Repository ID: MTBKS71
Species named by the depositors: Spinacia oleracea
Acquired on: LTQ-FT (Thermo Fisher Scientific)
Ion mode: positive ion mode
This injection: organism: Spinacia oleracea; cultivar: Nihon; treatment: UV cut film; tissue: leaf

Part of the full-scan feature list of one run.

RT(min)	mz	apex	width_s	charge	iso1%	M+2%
18.31	945.355	2.3e4	6	3	163	-
18.31	236.184	1.8e4	33	-	-	-
18.31	789.801	1.3e4	17	-	-	-
18.31	691.093	1.1e4	13	-	-	-
18.31	394.909	9.7e3	11	-	-	-
18.31	502.613	8.9e3	13	-	-	-
18.34	614.291	1.5e4	22	-	-	-
18.34	551.353	1.2e4	31	2	65	-
18.34	1105.700	1.0e4	22	-	-	-
18.34	425.281	9.1e3	19	-	-	-
18.37	457.113	2.1e4	9	-	-	-
18.40	951.263	1.2e4	7	-	-	-
18.46	964.031	2.3e4	6	3	96	-
18.46	350.117	2.1e4	25	-	-	-
18.46	440.149	2.0e4	7	-	-	-
18.52	818.272	1.3e4	16	-	-	-
18.52	801.247	1.3e4	14	-	-	-
18.52	591.172	1.0e4	16	-	-	-
18.55	379.039	2.3e4	367	1	14	-
18.55	609.267	1.5e4	440	1	38	-
18.58	789.757	3.1e4	14	-	-	-
18.58	345.161	3.0e4	6	-	-	-
18.58	332.151	2.9e4	6	-	-	-
18.58	552.832	2.6e4	11	-	-	-
18.58	1105.653	2.6e4	10	-	-	-
18.58	921.380	2.6e4	7	-	-	-
18.58	425.258	2.5e4	16	-	-	-
18.58	165.742	1.9e4	6	-	-	-
18.58	368.559	1.7e4	9	-	-	-
18.58	345.525	1.6e4	11	-	-	-
18.58	539.587	1.4e4	16	-	-	-
18.58	539.609	1.3e4	25	-	-	-
18.58	308.001	1.2e4	37	-	-	-
18.58	298.109	1.0e4	15	-	-	-
18.60	170.582	2.6e4	6	-	-	-
18.60	789.773	2.2e4	16	-	-	-
18.60	921.397	1.6e4	14	-	-	-
18.60	460.708	1.6e4	13	-	-	-
18.60	425.270	1.5e4	18	-	-	-
18.60	170.416	1.3e4	7	-	-	-
18.60	359.744	9.4e3	10	-	-	-
18.62	573.314	2.2e4	11	1	38	-
18.62	204.090	1.1e4	6	-	-	-
18.62	309.998	1.0e4	14	-	-	-
18.70	394.894	1.6e4	28	-	-	-
18.73	460.723	1.0e4	17	-	-	-
18.76	786.542	2.9e4	7	2	132	-
18.76	502.596	2.8e4	16	-	-	-
18.76	1236.807	2.8e4	7	-	-	-
18.76	394.898	2.7e4	18	-	-	-
18.76	460.713	2.6e4	10	-	-	-
18.76	921.411	2.6e4	16	-	-	-
18.76	1049.212	2.5e4	12	-	-	-
18.76	539.595	2.1e4	9	-	-	-
18.76	359.734	2.0e4	9	-	-	-
18.76	565.251	1.9e4	10	-	-	-
18.76	269.804	1.9e4	9	-	-	-
18.76	349.693	1.8e4	9	-	-	-
18.76	340.830	1.8e4	14	-	-	-
18.76	215.841	1.6e4	9	-	-	-
18.76	552.868	1.6e4	21	-	-	-
18.76	1048.940	1.6e4	5	2	120	-
18.76	368.572	1.6e4	16	-	-	-
18.76	700.111	1.5e4	9	-	-	-
18.76	349.572	1.4e4	7	-	-	-
18.76	810.387	1.4e4	466	-	-	-
18.76	800.774	1.3e4	7	-	-	-
18.76	1097.712	1.3e4	10	-	-	-
18.76	154.173	1.1e4	7	-	-	-
18.76	154.174	1.0e4	9	-	-	-
18.76	345.536	1.0e4	10	-	-	-
18.76	223.514	9.7e3	10	-	-	-
18.76	1048.824	9.2e3	10	-	-	-
18.79	1259.269	3.1e4	7	-	-	-
18.79	786.793	3.1e4	7	2	92	-
18.79	524.859	3.1e4	7	-	-	-
18.79	349.581	2.7e4	7	-	-	-
18.79	269.802	2.2e4	9	-	-	-
18.79	524.207	1.9e4	7	-	-	-
18.79	215.842	1.7e4	9	-	-	-
18.79	269.799	1.6e4	9	-	-	-
18.79	179.869	1.5e4	10	-	-	-
18.79	349.470	1.4e4	7	3	85	-
18.79	359.730	1.3e4	15	-	-	-
18.79	394.911	1.2e4	10	-	-	-
18.79	539.580	1.1e4	37	-	-	-
18.79	425.282	1.0e4	18	-	-	-
18.79	327.691	9.3e3	10	-	-	-
18.79	1049.179	9.3e3	10	-	-	-
18.79	368.578	8.5e3	13	-	-	-
18.82	1382.068	2.2e4	25	-	-	-
18.82	552.838	1.9e4	16	-	-	-
18.82	394.889	1.8e4	10	-	-	-
18.82	425.265	1.7e4	10	-	-	-
18.82	552.859	1.7e4	26	-	-	-
18.82	825.861	1.7e4	7	-	-	-
18.82	502.580	1.5e4	17	-	-	-
18.82	460.703	1.3e4	9	-	-	-
18.82	368.567	1.2e4	29	-	-	-
18.82	179.868	1.2e4	23	-	-	-
18.82	345.530	9.2e3	12	-	-	-
18.82	249.206	8.7e3	23	-	-	-
18.82	344.134	8.6e3	10	-	-	-
18.85	350.117	2.6e4	23	1	20	-
18.85	1087.062	2.5e4	9	-	-	-
18.85	1087.395	2.4e4	5	-	-	-
18.88	266.233	8.4e3	37	-	-	-
18.90	614.261	1.8e4	12	-	-	-
18.90	1105.648	1.1e4	10	-	-	-
18.93	691.041	1.9e4	19	-	-	-
18.93	394.883	1.2e4	17	-	-	-
18.93	460.697	9.9e3	12	-	-	-
18.93	309.998	9.4e3	7	-	-	-
18.96	626.214	1.4e4	7	-	-	-
18.96	381.036	8.3e3	26	-	-	-
18.99	471.187	2.7e4	7	-	-	-
18.99	614.249	1.6e4	16	-	-	-
18.99	552.828	1.2e4	16	-	-	-
18.99	789.742	1.1e4	11	-	-	-
18.99	483.198	1.1e4	7	-	-	-
18.99	528.279	1.0e4	9	-	-	-
18.99	425.252	9.8e3	12	-	-	-
18.99	308.001	8.7e3	11	-	-	-
19.02	648.254	2.9e4	7	1	27	-
19.02	631.228	2.1e4	9	-	-	-
19.05	1289.365	3.2e4	9	1	52	24
19.05	782.057	1.4e4	7	-	-	-
19.05	1173.082	1.3e4	7	-	-	-
19.05	552.856	1.2e4	11	-	-	-
19.08	379.039	2.6e4	65	-	-	-
19.08	406.165	1.3e4	30	1	20	-
19.08	1124.685	8.5e3	23	-	-	-
19.11	540.948	2.5e4	63	3	63	-
19.17	614.857	2.2e4	12	2	75	-
19.17	951.264	1.5e4	11	1	52	-
19.17	1123.681	1.3e4	25	-	-	-
19.17	551.353	9.6e3	34	-	-	-
19.20	350.117	2.3e4	29	-	-	-
19.20	1000.704	2.1e4	7	-	-	-
19.20	1001.038	1.5e4	7	-	-	-
19.20	469.355	8.9e3	57	-	-	-
19.23	598.467	1.2e4	10	-	-	-
19.23	598.324	1.2e4	12	-	-	-
19.26	614.269	3.1e4	20	-	-	-
19.26	691.050	2.9e4	20	-	-	-
19.26	552.843	2.7e4	20	-	-	-
19.26	789.768	2.2e4	18	-	-	-
19.26	394.889	1.9e4	12	-	-	-
19.26	502.584	1.8e4	20	-	-	-
19.26	1382.052	1.8e4	18	-	-	-
19.26	782.794	1.8e4	8	-	-	-
19.26	1105.658	1.6e4	24	-	-	-
19.26	921.391	1.5e4	18	-	-	-
19.26	698.044	1.4e4	10	3	66	-
19.26	368.564	1.3e4	20	-	-	-
19.26	1049.389	1.3e4	10	-	-	-
19.26	697.877	1.2e4	12	3	112	-
19.29	614.246	3.1e4	7	-	-	-
19.29	552.827	2.9e4	10	-	-	-
19.29	521.874	2.4e4	7	-	-	-
19.29	502.571	2.3e4	12	-	-	-
19.29	521.708	2.2e4	7	-	-	-
19.29	783.046	2.0e4	7	-	-	-
19.29	522.193	2.0e4	7	-	-	-
19.29	1043.963	2.0e4	7	-	-	-
19.29	425.254	1.8e4	12	-	-	-
19.29	394.879	1.8e4	10	-	-	-
19.29	347.804	1.7e4	7	-	-	-
19.29	425.264	1.7e4	12	-	-	-
19.29	269.803	1.7e4	8	-	-	-
19.29	460.704	1.7e4	18	-	-	-
19.29	269.800	1.5e4	7	-	-	-
19.29	598.609	1.4e4	9	-	-	-
19.29	359.730	1.4e4	12	-	-	-
19.29	1043.443	1.4e4	7	-	-	-
19.29	368.556	1.2e4	12	-	-	-
19.29	810.889	1.2e4	118	-	-	-
19.29	359.737	1.2e4	12	-	-	-
19.29	1149.766	1.2e4	9	-	-	-
19.29	1044.107	1.2e4	9	-	-	-
19.29	179.868	1.1e4	8	-	-	-
19.29	215.841	1.1e4	8	-	-	-
19.29	1048.390	1.1e4	9	-	-	-
19.29	215.843	1.1e4	10	-	-	-
19.29	154.172	1.0e4	8	-	-	-
19.29	539.586	9.9e3	14	-	-	-
19.29	812.420	9.3e3	84	-	-	-
19.29	249.206	8.5e3	20	-	-	-
19.31	1177.107	2.9e4	7	3	227	-
19.31	751.247	2.3e4	7	-	-	-
19.31	691.006	2.3e4	13	-	-	-
19.31	552.819	1.9e4	9	-	-	-
19.31	552.811	1.6e4	13	-	-	-
19.31	1097.303	1.6e4	9	-	-	-
19.31	988.370	1.5e4	5	3	177	-
19.31	539.595	1.4e4	14	-	-	-
19.31	215.844	1.0e4	12	-	-	-
19.31	607.266	8.5e3	14	-	-	-
19.34	420.187	2.6e4	6	-	-	-
19.34	614.257	2.2e4	11	-	-	-
19.34	552.834	2.1e4	13	-	-	-
19.37	540.948	1.5e4	9	-	-	-
19.37	610.212	8.4e3	45	1	54	-
19.41	695.277	2.6e4	8	-	-	-
19.41	712.304	2.1e4	8	-	-	-
19.41	425.202	1.6e4	8	-	-	-
19.41	833.237	1.5e4	8	-	-	-
19.41	374.145	1.2e4	8	-	-	-
19.44	308.001	1.0e4	11	-	-	-
19.47	1119.730	2.1e4	28	-	-	-
19.47	1139.656	1.4e4	25	-	-	-
19.47	691.080	1.4e4	10	-	-	-
19.47	1124.686	9.4e3	19	-	-	-
19.47	266.233	8.2e3	13	-	-	-
19.50	1024.045	1.7e4	7	3	189	-
19.50	1049.055	1.5e4	7	-	-	-
19.53	388.213	2.1e4	7	-	-	-
19.53	458.166	1.8e4	9	-	-	-
19.53	1006.712	1.7e4	7	-	-	-
19.53	521.203	1.5e4	7	-	-	-
19.56	302.124	2.7e4	7	-	-	-
19.56	439.182	2.6e4	9	1	27	-
19.56	1007.045	1.5e4	11	-	-	-
19.56	666.157	1.3e4	16	-	-	-
19.56	732.769	1.3e4	18	-	-	-
19.56	1157.321	1.2e4	7	-	-	-
19.56	670.367	1.2e4	11	-	-	-
19.56	280.082	1.0e4	7	-	-	-
19.56	549.256	9.2e3	7	-	-	-
19.60	456.208	1.6e4	9	-	-	-
19.60	1140.660	1.0e4	31	-	-	-
19.62	995.269	2.8e4	7	1	45	-
19.62	732.472	2.7e4	7	-	-	-
19.62	609.219	2.0e4	7	-	-	-
19.62	691.062	2.0e4	9	-	-	-
19.62	665.976	1.7e4	18	-	-	-
19.62	732.372	1.6e4	7	-	-	-
19.62	1105.677	1.3e4	11	-	-	-
19.62	666.066	1.2e4	13	-	-	-
19.62	1007.715	1.0e4	9	3	126	-
19.65	552.838	2.2e4	11	-	-	-
19.65	1001.995	1.9e4	7	-	-	-
19.65	732.672	1.7e4	14	-	-	-
19.65	732.572	1.6e4	16	-	-	-
19.65	394.886	1.5e4	9	-	-	-
19.65	460.699	1.5e4	9	-	-	-
19.65	425.261	1.1e4	7	-	-	-
19.65	813.968	1.1e4	15	-	-	-
19.65	551.855	9.3e3	11	-	-	-
19.65	714.252	9.1e3	9	-	-	-
19.65	359.738	8.8e3	14	-	-	-
19.65	215.843	8.1e3	16	-	-	-
19.68	691.048	2.5e4	18	-	-	-
19.68	486.219	1.9e4	7	-	-	-
19.68	791.802	1.5e4	9	-	-	-
19.68	792.001	1.2e4	6	-	-	-
19.68	1025.713	1.1e4	6	-	-	-
19.68	813.745	1.1e4	14	-	-	-
19.68	541.283	9.6e3	22	-	-	-
19.68	732.973	9.4e3	5	-	-	-
19.71	552.870	1.5e4	11	-	-	-
19.71	309.998	1.3e4	45	-	-	-
19.71	502.610	1.1e4	14	-	-	-
19.71	813.852	9.8e3	18	3	90	-
19.74	552.854	2.9e4	24	-	-	-
19.74	502.596	2.0e4	24	-	-	-
19.74	357.118	1.8e4	7	-	-	-
19.78	1444.540	2.4e4	7	2	107	-
19.78	502.588	1.4e4	13	-	-	-
19.78	308.001	1.2e4	14	-	-	-
19.78	345.537	8.8e3	28	-	-	-
19.81	921.413	3.2e4	18	-	-	-
19.81	425.279	3.1e4	15	-	-	-
19.81	502.602	3.0e4	23	-	-	-
19.81	368.576	2.7e4	17	-	-	-
19.81	982.617	2.5e4	7	3	102	-
19.81	609.223	2.2e4	15	-	-	-
19.81	236.184	2.0e4	41	-	-	-
19.81	327.689	1.8e4	9	-	-	-
19.81	502.590	1.8e4	13	-	-	-
19.81	325.215	1.3e4	17	-	-	-
19.81	1245.704	1.3e4	7	-	-	-
19.81	1245.367	1.2e4	7	-	-	-
19.81	223.520	1.2e4	9	-	-	-
19.81	1205.524	1.1e4	7	-	-	-
19.81	215.839	8.4e3	24	-	-	-
19.84	394.907	2.6e4	7	-	-	-
19.84	614.277	2.5e4	30	-	-	-
19.84	744.047	2.4e4	9	-	-	-
19.84	790.159	2.2e4	9	-	-	-
19.84	394.898	1.9e4	32	-	-	-
19.84	425.284	1.8e4	28	-	-	-
19.84	425.272	1.8e4	22	-	-	-
19.84	460.711	1.7e4	20	-	-	-
19.84	988.044	1.3e4	7	3	170	-
19.84	163.846	9.6e3	17	-	-	-
19.87	552.874	3.0e4	11	-	-	-
19.87	669.746	2.5e4	7	-	-	-
19.87	614.309	2.2e4	17	-	-	-
19.87	981.368	2.2e4	7	-	-	-
19.87	691.098	2.2e4	15	-	-	-
19.87	502.610	2.0e4	21	-	-	-
19.87	609.133	1.8e4	11	-	-	-
19.87	368.580	1.8e4	17	-	-	-
19.87	827.166	9.8e3	15	-	-	-
19.90	669.947	2.9e4	9	-	-	-
19.90	1006.048	2.8e4	7	3	112	-
19.90	744.161	2.8e4	11	-	-	-
19.90	359.734	2.6e4	7	-	-	-
19.90	1204.798	2.5e4	6	-	-	-
19.90	669.846	2.4e4	13	-	-	-
19.90	539.605	2.4e4	11	-	-	-
19.90	269.801	2.3e4	11	-	-	-
19.90	743.939	2.3e4	7	3	82	-
19.90	552.849	2.2e4	11	-	-	-
19.90	613.272	2.1e4	7	-	-	-
19.90	425.268	2.0e4	32	-	-	-
19.90	611.288	1.9e4	468	-	-	-
19.90	345.541	1.8e4	15	-	-	-
19.90	215.841	1.7e4	22	-	-	-
19.90	609.042	1.6e4	9	-	-	-
19.90	836.929	1.6e4	9	-	-	-
19.90	827.139	1.3e4	7	-	-	-
19.90	764.513	1.2e4	7	-	-	-
19.90	327.692	1.1e4	32	-	-	-
19.90	359.740	9.5e3	30	-	-	-
19.93	789.770	3.2e4	17	-	-	-
19.93	552.843	3.0e4	22	-	-	-
19.93	461.166	2.8e4	11	-	-	-
19.93	836.804	2.5e4	7	-	-	-
19.93	1105.657	2.5e4	11	-	-	-
19.93	394.889	2.4e4	17	-	-	-
19.93	921.389	2.2e4	24	-	-	-
19.93	368.566	1.8e4	29	-	-	-
19.93	394.893	1.7e4	29	-	-	-
19.93	607.203	1.3e4	24	-	-	-
19.93	215.844	1.3e4	23	-	-	-
19.96	460.727	1.9e4	25	-	-	-
19.96	669.545	1.6e4	13	-	-	-
19.99	623.211	1.2e4	10	-	-	-
19.99	514.746	8.5e3	17	-	-	-
20.02	688.654	2.3e4	12	-	-	-
20.02	715.871	1.9e4	12	-	-	-
20.02	602.699	1.6e4	12	-	-	-
20.02	425.274	1.3e4	14	-	-	-
20.02	649.083	1.2e4	21	-	-	-
20.02	598.077	1.1e4	12	-	-	-
20.02	707.818	1.0e4	14	-	-	-
20.02	651.066	8.8e3	14	-	-	-
20.06	812.810	2.1e4	10	-	-	-
20.06	706.181	1.4e4	15	-	-	-
20.06	739.010	1.1e4	8	-	-	-
20.06	812.509	1.0e4	15	-	-	-
20.06	309.998	1.0e4	34	-	-	-
20.06	777.702	9.0e3	19	-	-	-
20.06	860.178	8.7e3	13	-	-	-
20.06	738.826	8.6e3	13	-	-	-
20.06	764.606	8.5e3	11	-	-	-
20.06	739.103	8.2e3	15	-	-	-
20.09	971.001	3.2e4	11	-	-	-
20.09	777.500	3.1e4	19	-	-	-
20.09	812.912	2.6e4	13	-	-	-
20.09	863.109	2.5e4	17	3	146	-
20.09	374.145	2.5e4	8	-	-	-
20.09	648.169	2.4e4	17	-	-	-
20.09	691.061	2.3e4	17	-	-	-
20.09	971.125	2.3e4	15	2	64	-
20.09	597.847	2.3e4	17	-	-	-
20.09	707.001	1.9e4	19	-	-	-
20.09	970.874	1.4e4	17	2	154	-
20.09	707.183	1.1e4	10	-	-	-
20.09	812.712	1.1e4	13	-	-	-
20.09	541.282	1.0e4	17	-	-	-
20.09	602.825	9.6e3	14	-	-	-
20.09	860.054	9.4e3	17	-	-	-
20.09	965.395	8.5e3	21	1	54	-
20.13	598.002	1.8e4	11	-	-	-
20.13	598.233	1.8e4	17	1	30	-
20.13	777.602	1.6e4	10	-	-	-
20.13	971.501	1.1e4	13	-	-	-
20.13	859.931	1.0e4	10	-	-	-
20.16	614.306	2.5e4	7	-	-	-
20.16	691.095	2.4e4	21	-	-	-
20.16	862.999	2.2e4	19	3	232	-
20.16	597.770	1.8e4	13	-	-	-
20.16	789.817	1.8e4	9	-	-	-
20.16	598.079	1.6e4	11	-	-	-
20.16	1109.854	1.4e4	21	-	-	-
20.16	425.294	1.1e4	5	-	-	-
20.16	778.700	9.9e3	15	-	-	-
20.16	266.233	9.4e3	28	-	-	-
20.18	971.250	2.5e4	17	-	-	-
20.18	598.155	2.1e4	15	-	-	-
20.18	863.777	1.8e4	19	-	-	-
20.18	1109.571	1.3e4	11	-	-	-
20.18	469.354	9.2e3	15	-	-	-
20.18	970.982	9.0e3	11	-	-	-
20.18	764.718	8.7e3	13	-	-	-
20.21	707.093	1.9e4	17	1	60	-
20.21	597.925	1.8e4	17	-	-	-
